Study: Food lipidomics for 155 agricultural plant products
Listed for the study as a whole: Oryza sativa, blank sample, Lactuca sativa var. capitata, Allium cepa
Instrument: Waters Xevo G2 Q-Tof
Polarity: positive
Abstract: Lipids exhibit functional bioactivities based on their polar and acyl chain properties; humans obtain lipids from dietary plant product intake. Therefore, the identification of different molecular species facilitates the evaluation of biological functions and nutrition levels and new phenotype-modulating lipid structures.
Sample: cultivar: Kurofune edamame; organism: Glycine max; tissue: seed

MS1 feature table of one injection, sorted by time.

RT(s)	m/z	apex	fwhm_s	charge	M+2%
843	129.0995	6.3e2	4	-	-
843	267.1516	8.7e2	5	-	-
843	186.1200	6.6e2	2	-	-
844	185.1174	1.3e3	5	-	-
844	153.0910	1.0e3	9	-	-
844	171.1015	9.8e2	17	-	-
844	139.0448	9.3e2	2	-	-
844	255.1941	5.4e2	3	-	-
844	170.0878	5.6e2	2	-	-
844	255.1591	1.2e3	7	-	-
844	237.1505	6.2e2	5	-	-
844	151.1053	5.8e2	3	-	-
844	251.1237	5.4e2	3	-	-
844	187.0928	8.5e2	1	-	-
844	253.1417	8.0e2	2	-	-
844	153.0939	6.8e2	2	-	-
845	239.1276	1.0e3	17	-	-
845	139.1118	6.4e2	4	-	-
845	273.1615	6.2e2	2	-	-
845	139.0506	8.9e2	10	-	-
845	243.1211	8.3e2	6	-	-
845	187.1276	7.2e2	1	-	-
845	271.1816	6.5e2	1	-	-
846	211.1000	9.2e2	2	-	-
846	141.0915	7.9e2	10	-	-
846	239.1628	7.4e2	5	-	-
846	185.0718	7.0e2	2	-	-
846	229.1439	1.2e3	6	-	-
846	209.1161	1.4e3	3	-	-
846	111.0809	9.9e2	2	-	-
846	179.1024	7.0e2	3	-	-
846	149.0253	6.7e2	4	-	-
847	237.1422	1.2e3	3	-	-
847	199.0972	8.0e2	5	-	-
847	195.1304	6.2e2	2	-	-
847	228.1300	5.7e2	2	-	-
847	101.0555	7.3e2	2	-	-
847	218.1395	5.6e2	6	-	-
847	279.1567	9.9e2	6	-	-
847	244.1533	8.5e2	7	-	-
847	274.1651	8.4e2	3	-	-
847	391.2863	5.9e2	4	-	-
847	229.1079	5.7e2	3	-	-
847	114.0908	5.5e2	2	-	-
848	229.1399	1.5e3	2	-	-
848	155.1075	1.0e3	5	-	-
848	103.9554	9.7e2	4	-	-
848	171.1500	9.6e2	2	-	-
848	211.0969	7.1e2	6	-	-
848	190.9589	1.3e3	7	-	-
848	185.1167	1.0e3	4	-	-
848	288.1816	9.9e2	3	-	-
848	185.0831	6.3e2	3	-	-
848	194.1204	6.0e2	2	-	-
848	253.1378	6.0e2	5	-	-
848	228.1948	1.1e3	4	-	-
848	251.1852	8.7e2	2	-	-
848	269.1747	7.5e2	10	-	-
848	274.1690	6.4e2	1	-	-
849	283.1593	7.3e2	4	-	-
849	241.1430	7.0e2	8	-	-
849	241.1113	5.9e2	5	-	-
849	304.1723	5.8e2	4	-	-
849	169.1189	5.6e2	3	-	-
849	165.0927	5.5e2	2	-	-
849	201.1109	1.2e3	4	-	-
849	267.1522	8.7e2	2	-	-
849	237.1529	5.8e2	3	-	-
849	237.1482	1.0e3	3	-	-
849	171.1449	8.8e2	2	-	-
849	139.0765	7.6e2	12	-	-
849	223.1290	6.2e2	3	-	-
849	167.0701	5.9e2	2	-	-
850	211.1320	1.8e3	5	-	-
850	267.1377	8.7e2	2	-	-
850	225.1130	8.2e2	4	-	-
850	129.1020	7.7e2	8	-	-
850	271.1567	7.6e2	2	-	-
850	285.1678	5.5e2	2	-	-
850	155.1051	1.2e3	2	-	-
850	181.0880	6.2e2	3	-	-
850	179.1073	5.9e2	9	-	-
850	193.1260	5.7e2	3	-	-
850	151.0973	7.4e2	2	-	-
850	228.1288	6.1e2	4	-	-
850	215.1277	5.7e2	7	-	-
850	225.1103	1.0e3	2	-	-
850	157.0882	9.9e2	9	-	-
850	119.0893	9.3e2	4	-	-
850	260.1465	8.8e2	3	-	-
850	262.1625	7.8e2	5	-	-
850	269.1425	6.6e2	3	-	-
851	157.0839	9.7e2	11	-	-
851	288.1777	9.4e2	3	-	-
851	115.0748	8.4e2	2	-	-
851	227.1294	1.8e3	2	-	-
851	253.1800	9.2e2	7	-	-
851	211.1017	7.0e2	3	-	-
851	209.1165	1.2e3	6	-	-
851	101.0589	7.6e2	9	-	-
851	209.1511	6.6e2	3	-	-
852	190.9541	1.1e3	3	-	-
852	269.1378	8.6e2	10	-	-
852	274.1672	1.0e3	5	-	-
852	201.1120	9.8e2	4	1	-
852	391.2820	7.5e2	3	-	-
852	227.2034	5.9e2	2	-	-
852	181.1231	5.5e2	6	-	-
853	170.1299	1.2e3	3	1	-
853	103.9545	1.1e3	2	-	-
853	246.1673	1.0e3	9	-	-
853	253.1416	8.7e2	2	-	-
853	214.1484	6.1e2	2	-	-
853	267.1432	6.2e2	2	-	-
854	229.1491	1.0e3	3	-	-
854	253.1835	7.2e2	3	-	-
854	195.1040	6.4e2	2	-	-
854	197.1218	8.5e2	3	-	-
854	217.1130	5.6e2	2	-	-
854	229.1400	1.2e3	5	-	-
854	209.1193	9.9e2	4	-	-
854	267.1617	6.9e2	2	-	-
854	311.1857	6.6e2	2	-	-
854	267.1203	5.5e2	6	-	-
854	199.0958	5.8e2	2	-	-
854	290.1944	5.7e2	3	-	-
855	251.1209	6.1e2	2	-	-
855	127.0745	5.5e2	6	-	-
855	179.1041	5.4e2	2	-	-
855	137.0964	9.0e2	3	-	-
855	243.1219	5.9e2	5	-	-
855	151.0974	5.8e2	4	-	-
855	185.0813	5.6e2	8	-	-
855	311.1446	5.4e2	2	-	-
855	251.1834	5.8e2	3	-	-
855	181.0832	5.7e2	3	-	-
855	391.2844	5.6e2	2	-	-
856	153.0907	1.1e3	12	-	-
856	244.1546	8.6e2	5	-	-
856	279.1610	7.8e2	6	-	-
856	139.0531	7.3e2	3	-	-
856	170.1252	1.4e3	4	-	-
856	139.0468	1.2e3	3	-	-
856	228.1954	1.1e3	5	-	-
856	209.1150	8.5e2	3	-	-
856	223.1351	6.9e2	5	-	-
856	241.1403	1.1e3	3	-	-
856	271.1465	1.0e3	3	-	-
856	274.1619	7.4e2	6	-	-
856	227.1584	6.9e2	1	-	-
856	257.1334	5.9e2	2	-	-
856	199.0978	5.6e2	2	-	-
856	318.1886	6.4e2	3	-	-
857	253.1799	5.8e2	2	-	-
857	213.1454	5.5e2	2	-	-
857	113.0594	5.4e2	3	-	-
857	195.1012	1.3e3	2	-	-
857	269.1732	6.5e2	3	-	-
857	262.1651	1.1e3	1	-	-
857	225.1141	1.0e3	3	-	-
857	195.1378	9.8e2	4	-	-
857	170.1313	9.1e2	3	-	-
857	141.0854	8.7e2	4	-	-
857	227.1992	8.3e2	2	-	-
857	237.1576	6.0e2	3	-	-
857	205.0876	6.5e2	3	-	-
857	283.1539	6.4e2	8	-	-
857	179.1031	5.6e2	2	-	-
857	295.1911	5.5e2	2	-	-
858	246.1694	8.9e2	5	-	-
858	267.1235	8.2e2	2	-	-
858	257.1364	7.5e2	1	-	-
858	151.0921	7.5e2	2	-	-
858	255.1954	7.4e2	3	-	-
858	195.1243	7.1e2	5	-	-
858	293.1742	6.3e2	2	-	-
858	228.1318	6.1e2	2	-	-
858	243.1634	5.5e2	2	-	-
858	141.0900	9.8e2	7	-	-
858	253.1445	8.9e2	5	-	-
858	139.0758	6.7e2	4	-	-
858	225.1085	9.5e2	2	-	-
858	185.0738	8.3e2	2	-	-
858	255.1211	9.9e2	3	-	-
858	269.1353	7.0e2	8	-	-
858	211.1699	5.5e2	2	-	-
859	185.1162	1.2e3	3	-	-
859	115.0729	7.2e2	4	-	-
859	179.1070	1.2e3	1	-	-
859	229.1327	1.0e3	1	-	-
859	251.1862	7.0e2	3	-	-
859	229.1080	5.6e2	7	-	-
860	255.1590	9.9e2	12	-	-
860	123.0828	9.4e2	2	-	-
860	228.1907	9.2e2	2	-	-
860	182.1858	7.1e2	1	-	-
860	271.1502	1.1e3	1	-	-
860	279.1576	1.0e3	7	-	-
860	295.1805	7.9e2	2	-	-
860	139.1147	6.3e2	3	-	-
860	134.1110	5.8e2	1	-	-
860	187.0984	5.8e2	2	-	-
860	215.1644	5.8e2	2	-	-
860	157.0812	1.6e3	2	-	-
860	245.1365	7.6e2	3	-	-
861	201.1077	8.8e2	2	-	-
861	213.1491	7.7e2	2	-	-
861	187.0934	1.0e3	1	-	-
861	225.1083	7.7e2	1	-	-
861	197.1540	5.6e2	10	-	-
861	260.1486	1.2e3	11	-	-
861	141.0929	8.1e2	3	-	-
861	239.1564	6.6e2	1	-	-
862	288.1771	1.3e3	2	-	-
862	209.1171	1.2e3	5	-	-
862	171.1493	1.1e3	4	-	-
862	195.1362	8.4e2	3	-	-
862	267.1218	6.0e2	3	-	-
862	285.1695	5.6e2	2	-	-
862	197.1165	1.1e3	11	-	-
862	239.1257	1.1e3	5	-	-
862	171.1459	9.5e2	5	-	-
862	139.0730	6.2e2	4	-	-
862	269.1696	9.1e2	2	-	-
862	237.1740	6.2e2	3	-	-
862	272.1486	5.7e2	4	-	-
863	215.1192	7.6e2	2	-	-
863	119.0913	7.2e2	1	-	-
863	129.1026	6.9e2	4	-	-
863	155.0691	5.5e2	5	-	-
863	213.1121	1.2e3	11	-	-
863	185.0780	6.5e2	3	-	-
863	244.1548	1.4e3	2	-	-
863	288.1827	1.1e3	3	-	-
863	155.0748	1.1e3	2	1	-
863	193.1203	7.9e2	7	-	-
863	269.1752	7.2e2	3	-	-
863	251.1901	7.2e2	2	-	-
863	304.1716	5.4e2	3	-	-
863	211.0943	9.1e2	7	-	-
863	302.1976	5.8e2	2	-	-
864	223.1329	9.7e2	3	-	-
864	115.0714	8.2e2	2	-	-
864	141.0934	8.6e2	2	-	-
864	304.1773	6.1e2	4	-	-
864	130.1588	5.6e2	11	-	-
864	149.0241	8.3e2	5	-	-
864	318.1882	7.2e2	3	-	-
864	213.1457	6.6e2	4	-	-
864	195.1020	6.4e2	2	-	-
864	187.0964	5.8e2	3	-	-
865	288.1781	1.1e3	3	-	-
865	260.1537	1.0e3	2	-	-
865	185.1191	8.2e2	4	-	-
865	228.1316	5.5e2	2	-	-
865	262.1565	5.7e2	2	-	-
865	239.1606	5.5e2	4	-	-
865	139.0515	9.0e2	7	-	-
865	244.1576	8.1e2	3	-	-
865	123.0764	6.7e2	3	-	-
865	239.1199	5.4e2	2	-	-
866	201.1082	1.1e3	2	-	-
866	274.1637	6.0e2	2	-	-
866	271.1926	1.0e3	3	-	-
866	241.1414	9.2e2	9	-	-
866	251.1248	8.2e2	3	-	-
866	213.1504	7.6e2	4	-	-
866	255.1252	5.5e2	3	-	-
866	325.1678	5.4e2	2	-	-
866	273.1712	7.8e2	3	-	-
866	115.0683	7.8e2	2	-	-
866	293.1759	6.3e2	2	-	-
867	288.1807	9.0e2	2	-	-
867	318.1893	7.1e2	3	-	-
867	271.1550	1.0e3	2	-	-
867	209.1144	1.0e3	2	-	-
867	195.1412	5.4e2	2	-	-
867	237.1492	9.2e2	5	-	-
867	199.0931	6.9e2	1	-	-
867	246.1354	6.4e2	2	-	-
867	227.1992	6.2e2	1	-	-
867	241.1076	5.4e2	5	-	-
867	195.1315	1.1e3	2	-	-
867	269.1674	6.8e2	3	-	-
867	197.1499	6.3e2	2	-	-
868	246.1708	9.7e2	7	-	-
868	267.1658	6.6e2	2	-	-
868	267.1135	5.7e2	2	-	-
868	113.0554	5.5e2	2	-	-
868	215.1246	5.8e2	2	-	-
868	197.1141	6.7e2	2	-	-
869	207.1364	7.7e2	2	-	-
